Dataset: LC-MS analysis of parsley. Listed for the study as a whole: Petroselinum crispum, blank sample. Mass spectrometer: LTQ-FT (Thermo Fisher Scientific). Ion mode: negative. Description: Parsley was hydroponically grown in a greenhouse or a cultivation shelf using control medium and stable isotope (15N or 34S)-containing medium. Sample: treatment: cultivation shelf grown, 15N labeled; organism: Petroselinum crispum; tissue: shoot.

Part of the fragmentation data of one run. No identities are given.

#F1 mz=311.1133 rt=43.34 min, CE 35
{"mz_array": [96.9426,102.9162,144.9521,147.0368,161.0111,191.1482,207.1754,217.1831,225.2625,234.8939,239.2817,240.9885,249.1737,253.0711,266.0068,267.0570,275.1628,281.3190,284.0862,291.1107,293.1682,296.2363], "intensity_array": [3,15,5,100,2,1,3,1,2,2,2,1,17,2,1,25,3,4,5,3,22,7]}

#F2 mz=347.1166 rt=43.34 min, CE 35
{"mz_array": [155.0427,187.1814,205.2424,223.0353,267.1845,303.2231,329.1862], "intensity_array": [24,2,12,5,100,14,17]}

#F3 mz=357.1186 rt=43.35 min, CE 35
{"mz_array": [106.8763,149.0836,150.0606,150.9375,152.9742,185.1858,193.0993,194.1290,194.9970,229.8317,277.2366,295.0130,297.1345,310.2580,311.2740,313.0612,321.0533,324.9823,327.1065,329.2391,339.2585,342.3452], "intensity_array": [7,11,11,23,13,7,100,68,62,10,6,15,62,7,7,32,6,7,14,100,37,22]}

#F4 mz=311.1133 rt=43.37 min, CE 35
{"mz_array": [102.9966,147.0755,149.0606,156.9993,161.0887,162.9889,176.9307,220.7573,231.1226,239.0116,240.9837,252.2447,257.0098,265.1889,267.2245,269.1356,275.1831,283.0121,290.6963,293.0500,294.0767,296.3442], "intensity_array": [2,100,2,4,3,9,5,1,15,2,3,4,9,6,2,2,3,48,2,25,7,6]}

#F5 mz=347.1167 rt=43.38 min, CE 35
{"mz_array": [155.0729,187.1726,205.1284,223.1803,267.1467,303.2554,329.1920], "intensity_array": [21,2,13,5,100,12,17]}

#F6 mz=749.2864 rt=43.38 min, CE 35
{"mz_array": [349.2142,392.9378,513.3751,563.2164,573.4224,593.3826,619.2200,625.4213,626.4728,627.6022,629.3043,659.1102,663.0859,686.6603,687.3799,703.4686,704.4065,705.2692,711.3761,730.3458,731.3880,733.5126], "intensity_array": [21,51,11,35,34,32,23,25,15,11,15,25,26,27,11,24,38,100,12,21,54,20]}

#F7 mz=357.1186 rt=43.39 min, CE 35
{"mz_array": [107.0565,120.9159,151.1423,152.1881,153.0132,164.9878,193.0596,194.0485,195.0385,213.2679,236.9352,269.3218,297.2188,298.1370,311.1295,312.9933,321.3304,325.2804,326.0835,329.2773,338.1054,339.2197], "intensity_array": [5,6,17,6,8,5,43,51,46,5,5,4,100,6,9,35,9,6,6,30,18,18]}

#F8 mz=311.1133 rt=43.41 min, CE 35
{"mz_array": [103.0946,112.9254,126.8712,145.1884,147.0006,149.0799,177.0963,183.1301,191.0296,207.1509,231.2279,248.8500,265.0939,268.0716,269.2239,278.9352,283.1599], "intensity_array": [7,3,4,6,100,5,7,23,14,8,2,6,3,18,12,8,44]}

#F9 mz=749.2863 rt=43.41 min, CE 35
{"mz_array": [283.9731,299.3439,310.2653,349.1996,392.8566,529.1537,563.3106,573.3217,587.3143,589.6308,593.1718,605.3019,626.3371,631.4003,633.4503,635.4713,659.3740,661.4531,663.5515,677.6164,705.2818,731.3987], "intensity_array": [9,12,15,16,32,14,17,29,27,10,18,11,9,14,23,11,17,10,21,9,54,100]}

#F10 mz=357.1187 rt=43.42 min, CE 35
{"mz_array": [147.0533,149.0520,151.0423,153.1536,182.9905,192.9844,194.2475,195.1536,225.1735,237.0637,273.3303,285.2297,297.1058,309.2903,310.9884,313.1706,324.2408,325.2482,327.3339,329.2285,338.3948,339.3445], "intensity_array": [10,12,48,17,16,45,37,100,10,30,11,20,91,14,16,56,10,9,8,52,9,10]}

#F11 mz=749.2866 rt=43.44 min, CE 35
{"mz_array": [249.2323,299.0285,311.0796,313.2283,348.8759,393.1573,493.1500,569.3969,573.2632,585.1528,587.2371,593.2441,619.3720,626.3121,661.1903,663.3159,687.3393,701.3329,705.1783,712.3721,730.4293,731.3597], "intensity_array": [8,8,11,10,17,15,10,13,35,8,14,14,13,16,28,8,20,14,100,9,16,54]}

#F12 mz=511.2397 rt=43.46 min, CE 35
{"mz_array": [174.9219,335.3611,407.2308,431.1688,451.3382,465.3880,467.3998,473.1690,479.3704,492.4778,493.5008], "intensity_array": [1,3,1,4,5,100,1,1,1,3,6]}

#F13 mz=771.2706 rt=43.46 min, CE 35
{"mz_array": [347.3275,415.4062,433.1448,501.3735,577.5013,595.5178,605.3331,609.4062,617.3591,625.3270,649.1775,665.6120,680.6009,681.6163,683.1768,692.4513,693.3067,711.3777,725.5296,726.4756,727.4090,753.4272], "intensity_array": [19,8,23,23,9,15,12,12,11,10,14,11,11,22,14,8,20,21,22,100,64,20]}

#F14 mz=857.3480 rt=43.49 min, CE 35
{"mz_array": [310.8862,347.1812,357.3903,519.4022,551.3494,579.2890,677.4677,679.3580,680.4440,681.4989,694.2421,695.4305,795.3006,796.9354,797.6247,812.9221,813.6716,821.3300,825.3502,827.5200,838.9202,839.6330], "intensity_array": [8,10,13,20,38,6,9,7,10,46,8,9,5,9,8,13,5,7,15,16,43,100]}

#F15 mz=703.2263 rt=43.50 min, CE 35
{"mz_array": [223.2809,269.0897,288.9087,332.9160,346.9988,363.3726,437.4388,508.4066,525.5272,526.4354,527.2680,541.5155,545.4001,563.4951,617.7100,621.2401,660.8193,666.4168,667.3837,670.0219,684.5437,685.5231], "intensity_array": [5,25,12,7,5,11,5,5,7,47,9,6,32,39,8,5,9,5,5,7,100,43]}

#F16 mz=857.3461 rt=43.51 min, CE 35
{"mz_array": [311.0522,347.3433,357.3201,501.3270,519.5188,551.3998,579.3272,589.6863,663.2089,680.2642,681.4597,694.1227,769.2502,777.4716,796.4902,797.5950,811.4774,813.3123,821.5411,827.4346,838.3781,839.5400], "intensity_array": [8,7,3,4,12,33,5,3,3,7,25,4,3,5,6,10,5,8,3,7,7,100]}

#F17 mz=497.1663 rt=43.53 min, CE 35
{"mz_array": [153.1340,163.0758,170.9962,177.0451,189.1118,195.0601,212.8609,219.1636,224.9620,227.0816,231.0410,237.1476,273.1570,315.1425,325.2079,333.1132,340.0589,359.2405,437.1084,451.3345,453.1428,479.3081], "intensity_array": [3,100,14,12,20,13,4,10,2,3,7,12,14,6,6,77,3,3,4,9,5,72]}

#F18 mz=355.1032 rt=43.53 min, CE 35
{"mz_array": [127.0344,139.1174,148.9843,187.1972,193.1201,203.2233,205.0563,209.1485,223.1225,267.2647,273.2235,285.1992,293.0472,294.2822,307.1544,309.1970,311.3476,323.2914,335.3718,336.4125,337.2696,340.2834], "intensity_array": [21,6,10,6,100,8,8,5,9,19,6,5,5,9,15,8,22,14,9,20,24,63]}

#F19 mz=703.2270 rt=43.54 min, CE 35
{"mz_array": [287.3239,289.3533,326.3844,363.3533,364.3062,431.2789,435.2931,508.3618,525.3801,526.3572,527.3536,545.3509,563.1809,585.1737,640.3077,643.6307,659.3455,666.2281,667.5302,671.3539,684.4807,685.3326], "intensity_array": [12,7,9,13,9,16,11,24,35,96,42,14,45,11,16,6,39,6,14,6,97,100]}

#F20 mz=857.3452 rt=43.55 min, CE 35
{"mz_array": [311.0336,357.4267,509.2184,519.4893,551.4221,579.4407,634.1420,663.5921,677.5943,680.3669,681.5643,694.0630,695.1689,738.0609,777.5520,796.1577,797.4616,812.2961,821.4755,825.4429,838.2488,839.4839], "intensity_array": [8,6,7,25,41,7,7,7,5,6,28,10,7,5,4,6,7,9,4,8,7,100]}

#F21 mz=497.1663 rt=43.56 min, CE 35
{"mz_array": [151.1445,153.0678,163.0423,171.0551,177.1358,189.1023,193.1312,195.0132,213.0097,219.1149,225.0777,231.0741,237.1367,273.1259,315.1606,325.1855,333.2463,340.2206,437.2968,451.4199,453.2459,479.2247], "intensity_array": [3,3,100,15,12,26,3,15,7,3,3,3,10,18,7,10,74,2,4,4,6,74]}

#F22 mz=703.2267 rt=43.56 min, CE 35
{"mz_array": [269.1724,399.2755,416.9756,431.2883,523.4799,525.4563,526.3684,527.4761,540.5910,545.3470,563.2814,601.2182,605.3429,612.3373,620.9288,622.3050,625.0566,629.1038,640.2341,658.9732,684.3386,685.3548], "intensity_array": [9,6,5,13,8,14,33,5,6,15,17,7,7,9,5,5,5,6,11,5,100,49]}

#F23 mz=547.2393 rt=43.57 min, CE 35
{"mz_array": [174.9202,176.1703,177.1453,195.1399,209.1277,215.9693,368.2744,371.8862,372.6666,384.3328,385.3950,386.2247,391.4034,397.3431,397.9599,401.3961,402.1822,417.4166,430.4191,488.4934,504.3118,530.1020], "intensity_array": [56,13,12,23,23,11,34,44,14,20,57,32,43,56,42,25,27,16,36,67,75,100]}

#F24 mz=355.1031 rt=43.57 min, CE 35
{"mz_array": [120.9893,125.0868,127.1009,171.1791,189.1820,193.1051,209.0319,211.1235,216.8865,221.2424,222.0728,223.2088,235.2279,248.9601,295.0560,297.1870,311.2372,317.0349,324.1355,325.2767,337.1474,340.3298], "intensity_array": [15,18,12,5,6,68,3,9,8,6,4,4,19,24,21,11,19,7,3,28,48,100]}

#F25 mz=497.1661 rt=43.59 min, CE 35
{"mz_array": [151.0361,163.0374,170.9719,177.0563,189.1060,195.0779,219.0108,231.1672,236.9878,255.1720,273.1166,297.0648,315.2100,325.0303,333.1128,340.3043,359.2552,437.2862,451.3416,453.2438,461.1434,479.2215], "intensity_array": [2,100,17,12,32,16,6,5,10,3,16,3,3,7,70,3,3,8,9,8,3,73]}

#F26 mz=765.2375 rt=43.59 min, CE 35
{"mz_array": [299.1286,347.3489,465.2435,473.1815,495.4494,525.1490,547.2103,591.9953,593.2656,594.5999,621.3580,634.9949,645.4102,675.3395,677.1365,678.8118,679.4141,703.1671,717.2220,721.0561,721.7072,747.1585], "intensity_array": [18,21,11,48,14,11,28,12,21,23,11,11,11,17,73,100,88,16,13,57,39,58]}

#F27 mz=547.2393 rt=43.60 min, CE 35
{"mz_array": [175.0550,176.2068,266.0184,326.1588,330.1888,371.4081,372.1230,376.1962,378.4190,384.2534,386.3623,414.2604,416.3792,440.0719,462.3602,476.2570,487.5319,488.3624,501.8696,504.1951,505.7275,530.4279], "intensity_array": [32,38,15,18,15,26,18,59,8,30,19,12,6,13,14,7,44,63,11,32,44,100]}

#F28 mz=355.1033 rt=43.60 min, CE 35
{"mz_array": [120.8346,161.0524,167.1743,192.9915,207.0064,221.1688,223.2192,231.0811,255.0596,274.2668,275.2404,297.1481,308.2894,310.3327,311.2899,320.3812,325.0315,327.1483,336.3092,337.1918,337.9638,340.2111], "intensity_array": [10,4,11,91,4,5,5,4,4,5,12,4,9,12,12,11,16,13,12,32,5,100]}

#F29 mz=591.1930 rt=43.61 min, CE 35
{"mz_array": [235.2241,260.0809,382.0641,385.3145,400.4284,407.3193,415.1669,417.9140,421.1534,424.3152,427.2724,445.2366,475.3217,516.2845,529.2599,530.3959,531.5974,533.5531,547.3718,572.3271,573.3732,576.4057], "intensity_array": [3,1,2,2,2,1,2,4,2,2,12,100,2,1,2,3,1,2,4,3,11,2]}

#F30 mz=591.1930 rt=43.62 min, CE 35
{"mz_array": [193.9444,383.1422,402.2897,408.1689,413.3003,427.3096,429.3477,445.2890,471.8111,501.6045,503.2933,509.5606,522.9357,531.3326,547.3675,555.2257,560.7501,572.7724,573.4960], "intensity_array": [1,1,2,2,2,10,1,100,1,1,2,2,1,1,2,2,2,4,12]}

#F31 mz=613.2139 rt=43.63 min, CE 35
{"mz_array": [228.9233,281.2363,334.9913,399.2857,413.1841,417.3618,431.0165,451.3415,457.1205,458.2272,487.1483,524.0172,525.3889,539.0745,552.8243,553.5547,569.3224,577.3766,583.4492,585.3123,594.4507,595.3391], "intensity_array": [3,10,7,20,6,53,3,16,10,7,4,6,6,13,14,6,100,6,7,5,14,36]}

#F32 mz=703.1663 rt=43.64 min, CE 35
{"mz_array": [327.2142,364.2324,373.0543,413.3981,525.2751,526.3598,527.2908,545.1339,553.3234,557.3974,561.5248,563.0806,640.1906,641.3845,642.4603,653.6364,655.7571,659.3686,667.3433,670.5514,684.4062,685.4482], "intensity_array": [7,7,14,15,16,42,17,18,7,8,9,10,9,16,24,7,9,11,7,13,100,28]}

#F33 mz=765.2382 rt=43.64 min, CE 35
{"mz_array": [347.4265,435.2001,473.2277,515.3744,521.2876,589.2595,591.2557,593.3544,600.4316,601.4194,649.3595,677.3107,678.2209,679.1714,685.3939,693.5551,701.7422,705.2663,717.6664,719.5027,721.1114,747.2016], "intensity_array": [6,8,100,8,7,10,7,6,6,6,7,8,12,76,8,9,8,12,7,5,44,26]}

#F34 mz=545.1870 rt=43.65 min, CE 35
{"mz_array": [160.0432,175.0267,177.9822,193.1266,207.1788,234.9231,247.2737,269.1446,317.0800,351.1283,365.1812,369.1680,383.2257,413.4482,492.9361,501.1539,513.6021,527.3210], "intensity_array": [16,62,3,92,1,1,2,7,2,5,10,10,100,3,1,3,3,9]}

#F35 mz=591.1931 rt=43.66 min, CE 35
{"mz_array": [191.0959,199.0273,301.0834,335.1125,408.2054,423.7747,427.0732,427.7755,429.1935,445.3081,471.2892,531.4622,546.5391,547.3618,548.3291,549.4921,555.6177,560.7725,563.4014,572.6190,573.5239], "intensity_array": [2,1,2,1,1,1,7,1,3,100,2,3,2,2,2,2,2,2,2,3,5]}

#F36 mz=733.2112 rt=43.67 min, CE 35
{"mz_array": [269.0566,299.2132,325.1391,333.1307,347.1872,377.0252,391.1652,393.2051,417.0305,463.1910,545.2873,563.3985,605.1358,617.0405,643.2655,645.4113,647.2803,689.2474,696.0598,702.3698,714.4271,715.2929], "intensity_array": [36,12,19,9,11,7,7,9,6,7,39,49,67,7,8,10,6,100,8,9,28,36]}

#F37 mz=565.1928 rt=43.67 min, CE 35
{"mz_array": [199.1669,215.0976,229.0488,260.9277,269.1155,270.1345,271.2190,287.1291,301.2078,361.3392,389.4580,403.3022,432.3253,433.2866,484.2302,489.1523,504.2986,505.3583,521.3488,529.4421,546.5550,547.4382], "intensity_array": [8,7,7,12,45,61,68,9,8,78,18,41,17,7,9,9,18,98,10,16,37,100]}

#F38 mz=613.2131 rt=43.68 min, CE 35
{"mz_array": [285.2509,328.9099,391.4683,399.1322,417.2264,440.3927,451.3121,457.2443,458.1261,458.9737,474.9413,481.4223,487.2750,521.4676,539.2990,540.6672,550.4509,553.4959,567.3002,569.3459,594.3203,595.4167], "intensity_array": [10,6,11,42,67,42,52,7,36,6,8,19,8,6,42,7,17,13,8,100,6,26]}

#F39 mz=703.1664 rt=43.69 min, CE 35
{"mz_array": [239.0752,269.2261,364.3348,397.4054,433.4991,523.4935,525.6677,526.5117,527.2665,545.3199,563.3192,605.2578,640.4193,642.9766,655.3021,656.6324,659.4015,665.5421,666.4353,670.1729,684.3923,685.3889], "intensity_array": [12,13,13,15,25,25,24,100,12,27,84,21,17,64,18,12,44,12,27,20,87,96]}

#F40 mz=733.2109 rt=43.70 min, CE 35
{"mz_array": [269.1707,284.1435,299.1627,325.2285,417.2857,462.6705,463.3513,545.1984,557.3481,563.3622,571.3719,593.3109,605.2490,617.3072,643.1983,645.1641,653.2288,661.4382,685.0519,689.2872,714.4949,715.3568], "intensity_array": [19,5,8,3,4,3,6,15,3,38,3,10,21,3,3,4,4,3,5,100,4,15]}

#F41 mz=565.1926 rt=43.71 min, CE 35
{"mz_array": [223.1264,268.9633,270.0551,271.1427,276.9732,327.2413,339.2200,343.3418,356.9000,361.2898,379.2318,403.2496,433.4113,473.2614,502.5916,505.3799,518.4432,519.2770,521.0932,523.1597,529.4082,547.3104], "intensity_array": [10,20,7,17,10,50,100,8,22,67,7,14,12,7,6,51,8,9,10,9,13,32]}

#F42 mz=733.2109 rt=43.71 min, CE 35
{"mz_array": [269.0326,270.0494,384.1301,397.0861,417.1456,464.3893,546.3201,557.2320,563.2365,564.3820,593.4418,605.0897,606.5023,614.2177,646.0851,648.3924,657.2664,663.1148,688.1666,689.7693,690.4354,716.2452], "intensity_array": [43,25,20,31,44,19,21,17,71,91,34,16,42,16,17,21,19,23,34,19,70,100]}

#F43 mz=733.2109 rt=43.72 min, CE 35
{"mz_array": [397.2142,399.1730,465.3487,471.3713,537.5406,539.1335,555.2458,559.3232,572.2567,573.5589,587.4873,591.3894,595.4063,637.4345,645.2091,649.2040,672.5413,675.6255,691.3041,691.9904,716.5870,717.4753], "intensity_array": [15,19,5,7,5,8,7,5,7,34,6,23,11,11,5,31,11,8,100,8,14,49]}

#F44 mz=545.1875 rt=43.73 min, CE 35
{"mz_array": [160.0816,161.0315,174.9459,176.9888,178.0225,193.0677,269.1836,283.1533,323.2744,335.1116,337.2198,365.1706,369.0843,383.1743,413.2761,421.3160,445.2925,501.2184,503.0966,527.3101,530.3691], "intensity_array": [11,4,68,1,3,100,21,1,2,1,2,16,8,99,4,1,2,1,2,7,3]}

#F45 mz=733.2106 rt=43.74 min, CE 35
{"mz_array": [269.0809,299.1164,367.3676,393.1558,398.9363,417.2122,463.1419,471.4267,545.2780,553.1672,557.3312,562.5875,563.2440,571.3641,593.2219,605.2563,621.8027,671.4944,688.7443,689.4055,714.2865,715.4423], "intensity_array": [14,7,2,2,3,5,2,2,5,2,2,2,20,2,8,18,1,2,18,100,2,6]}

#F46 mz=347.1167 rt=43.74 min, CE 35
{"mz_array": [102.9740,138.9886,155.0873,167.1227,185.1646,187.0267,205.1640,223.2038,259.1398,261.0824,267.1664,303.1302,329.2501], "intensity_array": [1,1,21,1,2,1,10,5,47,1,100,35,19]}

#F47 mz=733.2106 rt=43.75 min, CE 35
{"mz_array": [357.1365,397.4352,399.2304,417.3756,439.3245,559.4127,563.3962,573.4122,591.3699,595.2141,613.4261,619.4709,621.3224,633.3973,649.3716,661.5357,675.3871,690.9448,691.6115,699.6478,716.4384,717.4007], "intensity_array": [16,15,40,26,11,15,14,29,11,12,13,13,11,18,24,16,18,46,33,11,14,100]}

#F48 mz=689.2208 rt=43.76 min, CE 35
{"mz_array": [269.0461,311.0993,431.2687,443.2314,539.3538,545.2700,557.2836,563.2458,564.4086,605.2376], "intensity_array": [47,5,3,5,2,27,26,100,1,8]}

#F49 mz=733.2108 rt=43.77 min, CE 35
{"mz_array": [283.9857,335.1179,345.2740,399.1064,559.4656,563.5231,564.2562,573.3687,591.3784,595.2003,613.4888,615.4470,619.4164,637.2275,649.3134,663.1945,673.5257,675.2093,691.3532,699.4709,717.3211,718.4886], "intensity_array": [5,14,6,10,6,9,13,22,12,6,8,8,10,5,32,7,8,12,100,6,63,6]}

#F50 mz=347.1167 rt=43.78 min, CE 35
{"mz_array": [102.9960,139.0508,154.9852,167.0675,185.1314,187.2066,205.1767,223.1086,259.1268,261.1557,267.2142,285.1366,303.1475,329.2823], "intensity_array": [3,1,24,2,3,2,10,4,90,2,100,2,59,23]}

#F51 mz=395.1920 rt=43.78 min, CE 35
{"mz_array": [148.9821,161.0256,205.1481,221.2588,233.0359,261.1231,263.1938,265.1428,268.1262,272.8449,287.2478,293.2567,313.2900,323.3553,340.9538,351.0336,372.9707,377.1654,380.1897], "intensity_array": [2,18,2,5,10,1,100,2,1,1,2,2,3,1,2,4,1,10,1]}

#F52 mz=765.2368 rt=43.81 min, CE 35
{"mz_array": [268.7843,284.9816,299.1819,300.1425,311.1424,431.2391,463.5377,465.3748,473.1663,515.2798,557.2930,593.4886,594.3239,595.2973,636.1754,637.2591,678.8450,720.7062,721.5007,729.2238,742.3962,747.3254], "intensity_array": [3,2,5,4,2,3,1,2,100,7,3,4,5,6,5,5,3,9,9,2,1,4]}

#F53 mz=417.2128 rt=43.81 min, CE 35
{"mz_array": [167.0612,175.2118,179.0198,191.0155,210.1969,233.1736,237.2635,241.2383,251.2172,255.2553,293.1689,313.0181,316.0220,329.2866,345.2351,349.2660,370.7831,371.4596,373.2516,385.2776,398.4210,399.2067], "intensity_array": [34,9,28,10,16,15,68,25,22,39,52,10,16,25,13,16,34,44,90,14,11,100]}

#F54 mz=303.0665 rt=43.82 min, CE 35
{"mz_array": [215.1378,243.0249,244.0543,259.0566,261.1664,273.0751,288.1807], "intensity_array": [4,57,12,100,2,2,3]}

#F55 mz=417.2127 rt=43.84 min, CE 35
{"mz_array": [131.1444,143.1167,145.1145,148.8726,160.9057,165.0747,178.8939,237.1808,243.1929,255.0678,265.2112,293.0810,329.2466,331.1949,349.0604,354.9948,357.3125,371.2997,373.1925,385.0548,397.2251,399.1472], "intensity_array": [7,12,6,6,11,6,29,27,5,11,5,14,6,14,5,6,11,100,20,7,5,27]}

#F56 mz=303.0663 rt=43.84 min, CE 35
{"mz_array": [215.0828,242.1957,243.0769,244.1056,258.2573,259.0869,261.1909,273.0219,285.1748,288.1235], "intensity_array": [5,4,56,15,5,100,3,3,1,4]}

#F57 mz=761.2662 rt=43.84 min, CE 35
{"mz_array": [317.3486,416.9966,505.3385,535.2095,553.1904,557.3383,563.4802,585.6406,643.5508,673.4385,713.8533,714.6484,717.1261,725.1273,729.2133,739.0550,740.3729,742.2446,743.4429], "intensity_array": [1,1,3,1,100,1,1,2,1,2,2,7,6,1,1,2,1,2,6]}

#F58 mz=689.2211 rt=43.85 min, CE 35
{"mz_array": [269.0675,270.0658,311.0826,312.1739,431.2379,443.1760,444.3710,539.3043,545.2130,546.2400,557.2896,558.3115,563.2963,564.2834,565.2303,605.2574,606.2704,671.4178], "intensity_array": [57,15,5,2,2,6,3,2,39,18,26,13,100,43,1,7,5,1]}

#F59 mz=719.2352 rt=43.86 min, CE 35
{"mz_array": [284.0189,297.2992,299.2050,313.0128,341.2097,473.2753,575.2523,593.2188,635.2018,674.2650,675.5076,683.2952,701.3630], "intensity_array": [30,1,100,1,6,3,9,47,16,4,2,3,1]}

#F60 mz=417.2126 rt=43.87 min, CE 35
{"mz_array": [149.1591,151.0869,161.0376,179.0107,190.1647,221.0391,227.2337,232.9528,236.7978,254.9260,285.0952,293.2334,295.2001,329.2595,331.0820,349.2584,371.1389,372.3073,373.2379,384.8590,387.1517,399.3526], "intensity_array": [5,5,5,33,5,8,4,11,4,16,5,10,8,11,4,9,100,9,42,8,7,15]}

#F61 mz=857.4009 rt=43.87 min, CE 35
{"mz_array": [357.2040,483.5360,501.4735,519.4368,579.3273,633.6454,635.3906,663.3867,677.3674,681.3873,695.3432,767.6238,768.3746,769.4423,777.6086,795.4372,797.3714,813.4305,821.2916,825.2878,839.4042,840.4308], "intensity_array": [5,2,5,16,4,3,3,3,7,29,5,5,18,5,6,4,10,6,5,4,100,3]}

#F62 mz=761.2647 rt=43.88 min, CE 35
{"mz_array": [447.2300,505.3516,553.2488,585.6477,675.0710,681.2482,685.4280,701.3747,714.4872,715.2834,717.3342,725.4318,742.2096,743.3908], "intensity_array": [1,1,100,1,1,1,2,1,6,3,7,4,1,5]}

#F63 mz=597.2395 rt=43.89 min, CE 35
{"mz_array": [357.1614,399.1652,401.3246,403.2648,405.2772,421.1893,431.3444,435.2472,437.1462,447.3958,450.4909,455.3267,457.3309,464.2248,465.4573,489.1772,508.7930,525.2199,535.5211,537.3703,578.4465,579.3466], "intensity_array": [10,20,12,12,6,100,7,8,7,13,6,38,17,19,37,8,7,11,12,24,16,98]}
